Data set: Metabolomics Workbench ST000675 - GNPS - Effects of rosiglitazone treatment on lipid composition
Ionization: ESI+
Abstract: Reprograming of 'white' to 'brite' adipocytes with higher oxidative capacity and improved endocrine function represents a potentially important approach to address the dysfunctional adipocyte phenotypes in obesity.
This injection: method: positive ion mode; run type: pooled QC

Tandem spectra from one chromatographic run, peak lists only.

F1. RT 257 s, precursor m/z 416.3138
Mid, 5-30%:
193.125 325.195 343.230 399.252 399.353
High, above 30% of base peak:
88.113 135.080 191.141 287.159 416.309

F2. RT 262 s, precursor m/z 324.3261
Low, below 5%:
307.189
Mid, 5-30%:
181.062 201.047 223.106 282.141 282.174 282.185 307.164
High, above 30% of base peak:
279.091 324.326

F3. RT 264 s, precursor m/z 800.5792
Low, below 5%:
765.558
Mid, 5-30%:
184.072
High, above 30% of base peak:
782.568 800.572

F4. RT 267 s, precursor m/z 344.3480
Low, below 5%:
327.204
Mid, 5-30%:
98.985 168.056 174.993 215.024 233.037 251.002 327.006
High, above 30% of base peak:
327.079 344.349

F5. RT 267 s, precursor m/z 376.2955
Low, below 5%:
256.965 316.017
Mid, 5-30%:
359.313
High, above 30% of base peak:
341.304 376.293

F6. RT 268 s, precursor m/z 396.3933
Low, below 5%:
115.059 117.075
Mid, 5-30%:
292.264 338.342
High, above 30% of base peak:
59.064

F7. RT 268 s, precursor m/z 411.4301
Low, below 5%:
57.070 351.077
Mid, 5-30%:
67.055 74.095 74.102 127.110 310.170 411.431
High, above 30% of base peak:
109.103 393.368

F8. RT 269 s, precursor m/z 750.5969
Low, below 5%:
733.500
Mid, 5-30%:
184.071
High, above 30% of base peak:
413.269 750.599

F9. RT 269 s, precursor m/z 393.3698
Mid, 5-30%:
57.073 109.105 167.032 168.036 225.123 310.197 348.338
High, above 30% of base peak:
149.022 150.027 151.029

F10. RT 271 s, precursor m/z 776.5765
Low, below 5%:
591.500 617.484 617.520 635.516 658.432 658.463 716.467
Mid, 5-30%:
184.072 758.564
High, above 30% of base peak:
776.570

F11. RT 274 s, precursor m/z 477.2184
Mid, 5-30%:
215.140 223.052 271.209 279.114 287.017 305.032 477.219
High, above 30% of base peak:
335.176 361.100 417.154

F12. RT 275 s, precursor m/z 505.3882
Low, below 5%:
137.060
Mid, 5-30%:
259.203 335.169 403.359 427.377
High, above 30% of base peak:
417.375 505.391

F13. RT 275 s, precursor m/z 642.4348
Mid, 5-30%:
456.134 511.197 512.191 513.196 568.258 569.265 624.317 625.402 642.434
High, above 30% of base peak:
625.322

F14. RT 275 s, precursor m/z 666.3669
Low, below 5%:
335.178 433.153 453.122
Mid, 5-30%:
509.184 565.248
High, above 30% of base peak:
621.309 666.368

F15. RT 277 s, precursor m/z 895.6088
Mid, 5-30%:
227.200 275.152 621.299 622.298 639.334 643.287 835.366 892.751
High, above 30% of base peak:
878.365 895.613

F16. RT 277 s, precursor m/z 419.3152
Mid, 5-30%:
57.072 71.089 85.102 85.107 127.152 167.038 275.162 275.171
High, above 30% of base peak:
149.022 293.183

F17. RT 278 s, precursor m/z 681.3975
Low, below 5%:
223.052 271.207 279.115 622.316
Mid, 5-30%:
335.178 453.124 509.186 565.249
High, above 30% of base peak:
621.311

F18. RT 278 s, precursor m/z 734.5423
Low, below 5%:
271.212 565.253 716.517
Mid, 5-30%:
114.093 509.172 575.500 593.491 593.519 716.543
High, above 30% of base peak:
621.311

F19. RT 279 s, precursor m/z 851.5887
Mid, 5-30%:
227.193 309.277 621.286 621.304 622.318 639.336 643.306 791.280 843.049
High, above 30% of base peak:
851.596

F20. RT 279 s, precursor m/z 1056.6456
Mid, 5-30%:
509.191 565.248 1056.647
High, above 30% of base peak:
621.309 638.336

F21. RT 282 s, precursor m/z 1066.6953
Low, below 5%:
429.329 445.376 446.402 621.311 638.339
Mid, 5-30%:
165.089 429.373
High, above 30% of base peak:
1049.679 1066.700

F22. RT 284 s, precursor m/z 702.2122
Mid, 5-30%:
223.063 266.999 281.051 341.018 667.177
High, above 30% of base peak:
355.070 371.101 429.089 445.120 702.211

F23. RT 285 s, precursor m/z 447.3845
Low, below 5%:
127.077 166.100 237.152 238.955 307.237 429.371
Mid, 5-30%:
139.077 165.089 430.379
High, above 30% of base peak:
447.383

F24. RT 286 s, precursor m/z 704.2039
Mid, 5-30%:
356.061 357.066 371.111 372.096 373.099 431.088 447.119 644.293
High, above 30% of base peak:
355.075 704.209

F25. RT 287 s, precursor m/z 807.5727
Low, below 5%:
441.351 604.535 622.487 789.585 798.464
Mid, 5-30%:
227.199 309.278 622.532 799.045
High, above 30% of base peak:
807.568

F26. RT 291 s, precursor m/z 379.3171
Low, below 5%:
84.081 154.932 194.094 257.002 278.120 319.017
Mid, 5-30%:
214.952 258.950 296.161
High, above 30% of base peak:
379.318

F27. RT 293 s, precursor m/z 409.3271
Low, below 5%:
165.092 237.151
Mid, 5-30%:
71.089 85.098 149.063 150.026 191.107 392.290
High, above 30% of base peak:
149.022 409.330

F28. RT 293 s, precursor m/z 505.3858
Mid, 5-30%:
163.076 291.228 301.210 427.353 445.363 488.341
High, above 30% of base peak:
403.355 417.371 445.309 505.380

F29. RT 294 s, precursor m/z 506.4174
Low, below 5%:
165.084 250.194
Mid, 5-30%:
377.088 399.126 404.363
High, above 30% of base peak:
88.113 446.302 446.370

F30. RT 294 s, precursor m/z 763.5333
Low, below 5%:
310.247 668.525 745.468 755.059
Mid, 5-30%:
227.201 309.277 745.528 755.030
High, above 30% of base peak:
143.153 763.534

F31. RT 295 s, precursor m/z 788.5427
Mid, 5-30%:
223.131 335.258 339.287 363.291 603.534 753.514 770.508
High, above 30% of base peak:
337.274 771.522 788.535

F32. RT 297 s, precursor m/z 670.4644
Low, below 5%:
485.370 617.493
Mid, 5-30%:
119.084 385.298 501.342 519.370 625.382 653.430 653.465
High, above 30% of base peak:
670.468

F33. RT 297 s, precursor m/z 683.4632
Low, below 5%:
155.111 410.255 410.273
Mid, 5-30%:
59.062 409.258 494.390 623.243 623.312 638.291
High, above 30% of base peak:
683.465

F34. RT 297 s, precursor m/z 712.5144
Low, below 5%:
59.067
Mid, 5-30%:
88.112 133.088 249.893 310.284 519.353 595.440
High, above 30% of base peak:
712.514

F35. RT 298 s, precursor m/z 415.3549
Low, below 5%:
135.083 189.129 341.306
Mid, 5-30%:
89.115 119.087 191.105 205.120
High, above 30% of base peak:
151.076 177.093 415.353

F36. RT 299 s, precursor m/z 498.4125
Low, below 5%:
405.384
Mid, 5-30%:
201.153 227.160 255.195 311.255 337.276 372.954 372.972
High, above 30% of base peak:
463.378 498.409

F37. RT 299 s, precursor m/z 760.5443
Mid, 5-30%:
184.070 574.498 601.508 619.511 697.524 742.533 751.943
High, above 30% of base peak:
575.497 619.537 760.540

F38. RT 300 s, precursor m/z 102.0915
Mid, 5-30%:
58.069 60.083 74.100
High, above 30% of base peak:
60.049 102.094

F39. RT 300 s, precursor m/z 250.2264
Low, below 5%:
107.059 123.076 125.105
Mid, 5-30%:
124.089 208.108
High, above 30% of base peak:
166.133 208.180 250.230

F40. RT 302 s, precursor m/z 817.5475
Mid, 5-30%:
163.112 219.173 576.273 688.355 744.437 744.469 800.512
High, above 30% of base peak:
632.329 688.397 817.556

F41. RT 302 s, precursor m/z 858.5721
Low, below 5%:
59.065 309.281 355.058 773.493
Mid, 5-30%:
796.489 798.504 800.601
High, above 30% of base peak:
858.572

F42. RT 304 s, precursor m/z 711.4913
Low, below 5%:
88.114 638.315
Mid, 5-30%:
59.063
High, above 30% of base peak:
711.491

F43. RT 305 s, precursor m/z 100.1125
Low, below 5%:
58.029
Mid, 5-30%:
59.063
High, above 30% of base peak:
55.059 83.089 100.115

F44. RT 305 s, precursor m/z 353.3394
Mid, 5-30%:
69.071 123.085 167.085
High, above 30% of base peak:
69.077 280.095

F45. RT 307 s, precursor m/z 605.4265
Low, below 5%:
265.253
Mid, 5-30%:
117.080 265.237 560.367 605.422 605.435
High, above 30% of base peak:
294.283 398.339

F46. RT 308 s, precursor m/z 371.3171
Mid, 5-30%:
119.090 128.959 129.056 146.931 147.064 251.058
High, above 30% of base peak:
59.064

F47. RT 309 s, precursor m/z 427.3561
Low, below 5%:
83.087 102.133
Mid, 5-30%:
121.102 189.088 197.123 203.118
High, above 30% of base peak:
165.093

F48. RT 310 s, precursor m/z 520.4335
Mid, 5-30%:
100.111 129.107 149.024 400.061
High, above 30% of base peak:
88.110 88.118 89.058 371.097 503.306 520.432

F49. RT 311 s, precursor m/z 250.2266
Low, below 5%:
88.117 208.134
Mid, 5-30%:
123.081
High, above 30% of base peak:
124.085 166.134 208.180 250.230

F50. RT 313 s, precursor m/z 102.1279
Low, below 5%:
72.084
Mid, 5-30%:
58.069 60.084 74.097
High, above 30% of base peak:
60.048 102.129

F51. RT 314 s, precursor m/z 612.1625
Mid, 5-30%:
207.034 223.061 265.022 299.059 595.132 595.158
High, above 30% of base peak:
281.051 297.082 355.071 612.156

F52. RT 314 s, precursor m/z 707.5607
Mid, 5-30%:
59.064 185.074 186.083 648.497
High, above 30% of base peak:
184.076 647.288

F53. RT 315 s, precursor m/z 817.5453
Mid, 5-30%:
217.158 260.164 346.178 632.337 688.395 744.463 782.508
High, above 30% of base peak:
219.174 564.342 817.539

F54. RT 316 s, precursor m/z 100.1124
Low, below 5%:
58.079
Mid, 5-30%:
53.040 58.068
High, above 30% of base peak:
55.058 83.087 100.114

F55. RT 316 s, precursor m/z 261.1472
Mid, 5-30%:
88.113 99.978 140.978 141.005 159.998 220.062 244.119
High, above 30% of base peak:
98.976 140.004 201.059

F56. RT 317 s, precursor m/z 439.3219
Low, below 5%:
121.107 203.064 221.125
Mid, 5-30%:
88.115 214.949 233.077 318.957
High, above 30% of base peak:
439.319

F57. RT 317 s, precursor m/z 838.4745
Low, below 5%:
184.077 309.282 339.289 363.292 489.366 778.437
Mid, 5-30%:
431.355 803.611 821.536
High, above 30% of base peak:
838.484

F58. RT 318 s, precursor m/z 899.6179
Low, below 5%:
453.342 726.526 727.477 817.496 839.459 839.520 882.642
Mid, 5-30%:
309.276 726.498
High, above 30% of base peak:
899.624

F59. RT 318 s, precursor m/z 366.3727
Low, below 5%:
55.058 349.330
Mid, 5-30%:
88.114 201.055 282.185 331.343 349.292 349.351
High, above 30% of base peak:
279.089 366.374

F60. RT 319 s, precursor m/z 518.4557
Mid, 5-30%:
88.113 431.349
High, above 30% of base peak:
518.458
